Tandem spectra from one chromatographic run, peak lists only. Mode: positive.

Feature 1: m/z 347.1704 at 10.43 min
[115.9616 = 509, 132.0025 = 372, 207.1064 = 313, 213.0248 = 587, 237.9927 = 392, 271.1124 = 353, 277.9095 = 450, 300.2003 = 313, 324.9650 = 372, 325.2611 = 470, 345.1778 = 999, 345.2414 = 411]

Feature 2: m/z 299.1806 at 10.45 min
[90.9766 = 64, 100.9973 = 67, 118.9588 = 67, 133.0871 = 64, 184.8880 = 94, 207.0103 = 73, 216.2368 = 88, 228.1096 = 58, 231.9702 = 58, 239.1432 = 70, 253.1817 = 67, 257.1105 = 58, 297.1517 = 73, 299.1830 = 999]

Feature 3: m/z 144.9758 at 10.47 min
[85.0398 = 44, 87.0673 = 52, 114.9554 = 44, 116.9703 = 37, 117.9600 = 39, 121.9349 = 42, 121.9663 = 999, 123.9640 = 149, 131.9603 = 63]

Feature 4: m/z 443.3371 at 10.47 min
[175.9573 = 72, 220.1355 = 62, 292.1478 = 66, 296.8800 = 106, 304.9721 = 72, 309.1207 = 78, 313.0007 = 75, 359.1647 = 69, 373.1694 = 103, 378.9979 = 72, 441.1808 = 137, 441.2308 = 112, 441.3541 = 94, 443.3338 = 999]

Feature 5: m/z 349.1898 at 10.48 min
[107.9722 = 999, 137.0514 = 514, 152.1156 = 545, 188.9023 = 757, 209.0725 = 635, 240.0648 = 666, 265.1356 = 666, 291.1166 = 575, 343.9795 = 605, 347.1410 = 514, 347.1660 = 666, 347.2080 = 726]

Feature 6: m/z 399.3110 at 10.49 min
[161.9792 = 42, 185.0871 = 39, 198.9944 = 38, 245.9691 = 39, 246.9155 = 61, 248.9020 = 44, 352.6789 = 71, 354.0161 = 44, 367.9981 = 58, 377.9951 = 99, 395.9760 = 45, 397.2955 = 101, 397.3346 = 57, 399.3080 = 999]

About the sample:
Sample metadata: blank injection
